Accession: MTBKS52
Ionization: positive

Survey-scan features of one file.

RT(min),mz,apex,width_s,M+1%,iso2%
2.92,128.955,4.1e1,5,-,-
2.94,100.507,7.1e0,10,-,-
2.95,139.969,1.0e1,4,-,-
2.96,111.982,1.5e1,6,-,-
2.98,128.953,4.9e1,17,-,-
3.00,115.969,1.3e1,7,-,-
3.00,159.970,1.0e1,4,-,-
3.01,143.958,9.1e0,7,-,-
3.04,156.974,1.0e1,6,-,-
3.04,139.962,1.0e1,5,-,-
3.05,112.957,1.1e1,8,-,-
3.07,117.934,7.2e0,4,-,-
3.09,231.171,5.0e1,3,-,-
3.09,145.929,1.5e1,17,-,-
3.09,229.157,4.7e1,3,-,-
3.11,130.966,4.6e1,16,-,-
3.15,159.961,9.1e0,3,-,-
3.18,115.970,9.1e0,6,-,-
3.18,137.985,7.1e0,3,-,-
3.20,146.059,2.4e1,3,-,-
3.20,111.978,9.1e0,3,-,-
3.20,209.093,2.3e1,2,-,-
3.22,307.169,3.3e1,3,-,-
3.23,113.062,1.1e1,4,-,-
3.23,139.030,7.1e0,5,-,-
3.24,111.020,3.0e1,35,-,-
3.24,102.014,1.0e1,4,-,-
3.25,155.001,2.9e1,5,-,-
3.26,102.092,3.3e1,9,-,-
3.28,112.958,1.1e1,6,-,-
3.28,159.956,7.1e0,6,-,-
3.30,139.022,8.1e0,5,-,-
3.31,115.963,1.0e1,10,-,-
3.33,117.932,1.0e1,5,-,-
3.34,128.950,3.7e1,8,-,-
3.34,155.003,2.5e1,9,-,-
3.34,156.970,9.1e0,5,-,-
3.37,145.936,1.2e1,4,-,-
3.37,100.507,7.1e0,3,-,-
3.39,114.093,8.0e0,3,-,-
3.40,139.019,7.1e0,5,-,-
3.42,186.956,2.4e1,4,-,-
3.42,111.982,1.6e1,10,-,-
3.45,128.953,4.2e1,18,-,-
3.47,788.217,1.4e1,5,-,-
3.48,114.974,1.1e1,3,-,-
3.49,130.966,4.9e1,20,-,-
3.49,112.960,1.1e1,7,-,-
3.50,473.265,1.1e1,3,-,-
3.51,110.019,1.3e1,5,-,-
3.53,158.004,1.6e1,15,-,-
3.53,156.969,1.5e1,5,-,-
3.53,112.018,1.2e1,13,-,-
3.54,457.109,1.2e1,5,-,-
3.54,100.508,1.1e1,3,-,-
3.56,347.133,2.1e1,3,-,-
3.56,115.964,1.8e1,4,-,-
3.56,117.942,1.1e1,2,-,-
3.59,102.092,2.5e1,9,-,-
3.59,182.985,1.4e1,7,-,-
3.59,110.016,1.0e1,5,-,-
3.59,112.964,1.3e1,2,-,-
3.60,607.607,3.4e1,2,-,-
3.62,579.129,3.9e1,3,-,-
3.62,338.554,1.4e1,4,-,-
3.63,130.156,1.0e1,5,-,-
3.64,438.195,3.8e1,3,-,-
3.64,128.950,3.7e1,9,-,-
3.66,149.951,8.2e0,2,-,-
3.67,115.965,1.4e1,5,-,-
3.69,111.984,1.7e1,13,-,-
3.70,452.174,1.5e1,3,-,-
3.70,112.016,1.5e1,4,-,-
3.70,130.011,7.1e0,7,-,-
3.71,147.046,1.3e1,3,-,-
3.71,159.970,9.1e0,4,-,-
3.72,186.961,3.0e1,4,-,-
3.72,743.210,1.9e1,2,-,-
3.73,154.996,2.7e1,5,19,-
3.73,100.509,9.1e0,19,-,-
3.74,110.018,1.1e1,9,-,-
3.78,265.156,4.7e1,2,-,-
3.78,111.019,3.5e1,20,-,-
3.79,596.165,3.5e1,3,-,-
3.79,743.190,1.5e1,5,-,-
3.80,128.953,3.5e1,3,-,-
3.80,112.023,1.0e1,4,-,-
3.81,338.551,3.4e1,6,-,-
3.81,634.065,2.5e1,3,-,-
3.81,680.058,4.5e1,4,-,-
3.82,142.958,1.0e1,5,-,-
3.82,683.079,7.7e0,6,-,-
3.83,186.960,3.1e1,5,-,-
3.84,154.999,2.1e1,6,-,-
3.84,145.930,1.0e1,3,-,-
3.85,102.091,2.7e1,17,-,-
3.86,1162.286,2.0e1,7,-,-
3.86,608.113,5.3e1,3,-,-
3.86,635.064,3.9e1,4,27,18
3.87,629.150,9.0e0,6,-,-
3.89,618.072,2.6e1,3,-,-
3.90,725.070,1.0e1,3,-,-
3.93,625.147,1.3e1,4,-,-
3.93,710.083,9.1e0,4,-,-
3.94,145.932,1.3e1,5,-,-
3.94,115.961,8.1e0,5,-,-
3.95,159.963,1.3e1,4,-,-
3.96,128.952,3.7e1,6,-,-
3.96,787.214,1.3e1,3,-,-
3.97,757.215,3.1e1,3,-,-
3.97,110.013,1.0e1,7,-,-
3.98,186.955,2.9e1,4,-,-
3.98,114.971,1.1e1,5,-,-
4.00,139.971,1.0e1,2,-,-
4.00,110.021,1.0e1,6,-,-
4.02,442.136,1.1e1,5,-,-
4.02,263.141,1.0e1,3,-,-
4.02,102.012,9.1e0,4,-,-
4.03,128.951,4.5e1,5,-,-
4.03,388.056,2.0e1,3,-,-
4.03,117.928,7.1e0,4,-,-
4.03,186.961,2.6e1,9,-,-
4.03,145.929,1.9e1,7,-,-
4.03,169.980,1.4e1,5,-,-
4.04,653.303,3.4e1,2,-,-
4.04,432.275,2.7e1,2,-,-
4.04,112.018,1.5e1,5,-,-
4.06,619.068,2.7e1,3,-,-
4.06,171.992,1.4e1,6,-,-
4.06,100.506,1.2e1,9,-,-
4.11,110.017,1.5e1,7,-,-
4.11,112.959,1.3e1,3,-,-
4.11,481.093,8.7e0,3,-,-
4.12,111.984,1.4e1,6,-,-
4.12,447.090,1.3e1,3,-,-
4.13,128.955,4.6e1,4,-,-
4.13,112.015,1.7e1,11,-,-
4.13,114.971,1.3e1,8,-,-
4.16,592.109,4.1e1,4,-,-
4.16,330.549,2.7e1,4,-,-
4.16,331.059,1.8e1,4,-,-
4.17,587.137,5.0e1,5,-,-
4.17,1182.213,4.6e1,3,-,-
4.18,145.929,8.1e0,6,-,-
4.18,100.510,8.1e0,8,-,-
4.19,181.049,4.4e1,3,-,-
4.19,186.956,2.9e1,5,-,-
4.19,185.981,1.3e1,5,-,-
4.21,177.057,1.6e1,5,-,-
4.22,115.963,1.7e1,6,-,-
4.22,610.248,9.6e0,5,-,-
4.22,201.005,9.1e0,12,-,-
4.23,757.205,2.2e1,5,-,-
4.24,362.100,1.2e1,3,-,-
4.24,171.992,1.1e1,9,-,-
4.25,332.112,2.4e1,3,-,-
4.26,128.952,4.5e1,7,-,-
4.26,110.018,1.2e1,9,-,-
4.28,449.117,2.0e1,5,-,-
4.28,594.686,1.6e1,4,-,-
4.28,100.510,1.2e1,6,-,-
4.29,617.151,5.4e1,3,-,-
4.29,650.078,4.0e1,3,-,-
4.29,651.079,3.5e1,3,-,-
4.29,648.570,1.7e1,4,-,-
4.29,593.144,1.1e1,4,-,-
4.30,339.076,1.2e1,8,-,-
4.30,114.968,1.1e1,3,-,-
4.32,169.977,1.2e1,4,-,-
4.35,111.980,2.1e1,8,-,-
4.36,112.013,1.2e1,7,-,-
4.37,115.967,1.7e1,5,-,-
4.38,179.075,4.3e1,4,-,-
4.38,105.033,2.9e1,3,-,-
4.38,110.020,1.1e1,5,-,-
4.39,197.082,3.4e1,3,-,-
4.39,811.118,2.4e1,5,-,-
4.39,756.186,2.4e1,3,-,-
4.40,157.999,1.1e1,5,-,-
4.41,629.804,9.1e0,4,-,-
4.41,664.084,2.5e1,4,-,-
4.41,340.054,2.3e1,3,-,-
4.41,809.183,1.4e1,4,-,-
4.41,1573.422,1.3e1,2,-,-
4.43,171.992,1.2e1,3,-,-
4.44,154.998,2.1e1,8,-,-
4.44,177.054,8.9e0,4,-,-
4.46,100.507,1.1e1,14,-,-
4.47,186.955,3.3e1,5,-,-
4.47,155.034,1.2e1,3,-,-
4.48,737.417,8.1e0,4,-,-
4.49,110.021,1.3e1,6,-,-
4.49,111.520,7.1e0,6,-,-
4.51,158.000,1.5e1,6,-,-
4.51,803.239,7.5e0,3,-,-
4.52,801.226,3.9e1,3,-,-
4.52,682.148,3.9e1,4,-,-
4.52,110.015,1.3e1,4,-,-
4.53,716.141,3.6e1,3,-,-
4.53,777.078,2.1e1,2,-,-
4.53,115.967,1.6e1,6,-,-
4.55,579.183,1.7e1,4,-,-
4.56,112.016,2.0e1,7,-,-
4.57,102.088,1.6e1,5,-,-
4.57,154.997,2.5e1,4,-,-
4.58,757.194,3.3e1,3,-,-
4.58,577.160,1.9e1,11,-,-
4.58,117.958,7.0e0,4,-,-
4.59,115.963,1.3e1,12,-,-
4.60,110.019,1.4e1,5,-,-
4.61,111.981,2.5e1,3,-,-
4.61,145.925,1.2e1,2,-,-
4.61,112.965,1.1e1,4,-,-
4.63,186.957,3.3e1,10,-,-
4.63,102.092,2.6e1,11,-,-
4.63,114.971,9.1e0,5,-,-
4.65,324.137,2.2e1,3,-,-
4.66,593.145,5.3e1,3,-,-
4.66,759.195,1.2e1,2,-,-
4.67,595.159,2.9e1,3,-,-
4.68,182.979,1.3e1,4,-,-
4.68,376.003,9.3e0,2,-,-
4.68,165.054,4.3e1,4,-,-
4.69,154.993,1.9e1,4,-,-
4.69,171.992,1.4e1,4,-,-
4.72,100.508,1.7e1,4,-,-
4.73,169.975,1.4e1,4,-,-
4.75,115.962,1.3e1,6,-,-
4.75,177.057,7.1e0,3,-,-
4.76,344.246,2.1e1,4,-,-
4.76,110.017,1.4e1,17,-,-
4.76,787.238,8.1e0,4,-,-
4.76,102.008,7.1e0,4,-,-
4.77,128.953,4.8e1,23,-,-
4.77,577.149,3.3e1,12,-,-
4.78,154.999,2.9e1,6,-,-
4.79,186.960,4.1e1,4,-,-
4.79,102.093,2.8e1,8,-,-
4.79,241.890,9.1e0,4,-,-
4.79,112.016,1.8e1,12,-,-
4.79,114.973,1.3e1,8,-,-
4.79,169.973,1.0e1,5,-,-
4.82,595.163,3.3e1,5,-,-
4.83,111.519,1.4e1,5,-,-
4.83,130.007,8.1e0,6,-,-
4.84,758.366,1.3e1,5,-,-
4.85,854.133,5.3e1,3,-,-
4.85,165.056,2.7e1,2,-,-
4.85,178.053,1.2e1,3,-,-
4.85,801.666,1.0e1,3,-,-
4.85,678.096,4.1e1,4,-,-
4.85,428.072,3.4e1,3,-,-
4.85,823.189,3.4e1,3,-,-
4.85,856.152,2.7e1,4,59,-
4.85,1624.372,2.0e1,2,-,-
4.86,201.007,1.5e1,6,-,-
4.87,413.068,3.7e1,3,49,-
4.87,1595.330,2.9e1,3,-,-
4.88,826.133,5.1e1,3,-,-
4.88,798.156,3.0e1,3,-,-
4.88,415.066,8.9e0,4,-,-
4.89,102.095,2.2e1,6,-,-
4.89,341.138,1.1e1,4,-,-
4.90,595.171,2.7e1,7,-,-
4.90,111.983,1.7e1,5,-,-
4.90,158.007,1.4e1,5,-,-
4.90,102.016,7.1e0,4,-,-
4.90,158.000,1.5e1,4,-,-
4.91,509.130,4.3e1,3,-,-
4.91,115.965,1.2e1,3,-,-
4.93,301.072,1.7e1,4,-,-
4.94,130.009,7.1e0,3,-,-
4.95,115.962,1.6e1,4,-,-
4.97,182.189,4.7e1,5,-,-
4.98,347.076,4.4e1,3,-,-
4.98,182.192,4.4e1,4,-,-
4.98,595.168,2.7e1,6,-,-
5.00,155.002,2.4e1,4,-,-
5.00,111.520,1.0e1,3,-,-
5.01,201.013,1.2e1,4,-,-
5.02,139.973,1.3e1,3,-,-
5.03,110.017,1.5e1,6,-,-
5.03,100.504,7.1e0,4,-,-
5.04,112.960,1.5e1,4,-,-
5.05,111.983,2.4e1,12,-,-
5.05,594.272,1.9e1,9,-,-
5.06,655.191,3.2e1,4,-,-
5.06,154.997,3.1e1,3,-,-
5.06,589.187,2.1e1,3,-,-
5.07,114.969,1.4e1,4,-,-
5.08,159.967,1.3e1,3,-,-
5.12,156.970,1.0e1,7,-,-
5.12,596.167,8.1e0,5,-,-
5.13,171.993,1.1e1,3,-,-
5.13,241.892,7.1e0,8,-,-
5.14,130.968,4.4e1,2,-,-
5.14,142.955,7.1e0,3,-,-
5.15,128.954,4.4e1,7,-,-
5.15,115.967,2.0e1,8,-,-
5.15,393.204,1.3e1,4,-,-
5.15,130.009,1.2e1,3,-,-
5.16,111.979,1.6e1,4,-,-
5.16,139.030,9.1e0,4,-,-
5.17,639.197,3.1e1,3,-,-
5.18,102.092,2.9e1,11,-,-
5.18,117.937,7.4e0,3,-,-
5.18,169.973,1.4e1,4,-,-
5.19,110.018,2.1e1,19,-,-
5.20,477.281,1.6e1,3,-,-
5.20,114.968,1.2e1,5,-,-
5.21,112.015,2.8e1,13,-,-
5.21,550.236,1.4e1,5,-,-
5.21,156.963,1.1e1,4,-,-
5.23,186.958,3.4e1,9,-,-
5.23,105.035,2.2e1,3,-,-
5.23,171.991,1.2e1,6,-,-
5.24,159.967,1.3e1,5,-,-
5.24,383.155,7.1e0,4,-,-
5.25,858.181,2.0e1,3,-,-
5.25,114.971,1.2e1,3,-,-
5.26,891.175,5.5e1,4,-,-
5.29,142.967,1.2e1,5,-,-
5.29,331.077,5.2e1,4,-,-
5.29,757.183,2.7e1,3,-,-
5.29,631.110,1.1e1,3,-,-
5.30,592.058,4.4e1,4,-,-
5.30,633.081,2.2e1,3,-,-
5.30,522.256,1.7e1,3,-,-
5.30,158.002,1.5e1,8,-,-
5.31,525.119,1.8e1,4,-,-
5.31,117.937,1.2e1,4,-,-
5.34,845.200,4.1e1,3,46,-
5.34,143.961,9.6e0,4,-,-
5.35,195.137,2.7e1,4,-,-
5.35,111.986,1.8e1,3,-,-
5.36,145.926,8.1e0,5,-,-
5.38,130.968,5.5e1,14,-,-
5.38,154.998,2.6e1,4,-,-
5.39,835.276,1.9e1,3,-,-
5.39,171.995,1.1e1,7,-,-
5.40,156.961,1.0e1,5,-,-
5.41,159.968,9.1e0,5,-,-
5.42,110.020,2.1e1,10,-,-
5.42,463.132,1.2e1,4,-,-
5.44,112.014,2.5e1,9,-,-
5.45,186.959,3.9e1,9,-,-
5.45,111.986,2.0e1,5,-,-
5.45,139.989,1.0e1,4,-,-
5.46,159.962,1.1e1,4,-,-
5.46,137.983,9.1e0,4,-,-
5.46,111.518,7.1e0,4,-,-
5.50,115.965,2.7e1,18,-,-
5.50,114.970,1.0e1,5,-,-
5.50,140.957,8.1e0,3,-,-
5.50,154.998,2.5e1,8,-,-
5.50,112.959,1.3e1,8,-,-
5.51,495.138,2.1e1,4,-,-
5.51,963.281,1.3e1,3,-,-
5.51,236.940,1.0e1,4,-,-
5.52,169.975,1.4e1,9,-,-
5.53,186.956,4.2e1,8,-,-
5.53,143.960,1.0e1,7,-,-
5.55,451.221,8.1e0,3,-,-
5.56,835.279,1.8e1,3,-,-
5.57,801.227,2.0e1,3,60,-
5.57,182.988,1.9e1,4,-,-
5.57,185.982,1.2e1,5,-,-
5.61,112.956,1.3e1,5,-,-
5.62,111.976,2.0e1,3,-,-
5.64,719.217,5.5e1,3,-,-
5.64,660.211,3.7e1,3,-,-
5.64,241.884,1.2e1,5,-,-
5.65,140.956,7.1e0,4,-,-
5.66,112.961,1.4e1,4,-,-
5.66,172.000,1.0e1,5,-,-
5.66,102.011,8.1e0,8,-,-
5.67,158.003,1.8e1,12,-,-
5.67,111.522,9.1e0,6,-,-
5.68,102.088,2.3e1,4,-,-
5.68,139.991,1.2e1,3,-,-
5.69,102.094,2.3e1,9,-,-
5.69,143.961,1.2e1,7,-,-
5.70,186.955,3.8e1,2,-,-
5.70,145.958,8.5e0,4,-,-
5.71,111.983,2.1e1,9,-,-
5.71,100.512,1.7e1,2,-,-
5.72,145.930,1.2e1,6,-,-
5.72,149.953,1.0e1,3,-,-
5.73,128.950,4.6e1,5,-,-
5.73,769.208,1.0e1,4,-,-
5.74,186.960,4.4e1,7,-,-
5.74,185.985,9.1e0,4,-,-
5.75,112.016,3.6e1,29,-,-
5.75,285.173,1.3e1,4,-,-
5.75,159.964,1.0e1,2,-,-
5.76,111.527,1.1e1,4,-,-
5.77,331.084,3.1e1,4,-,-
5.77,100.510,1.7e1,5,-,-
5.77,102.014,7.1e0,8,-,-
5.78,102.089,2.2e1,6,-,-
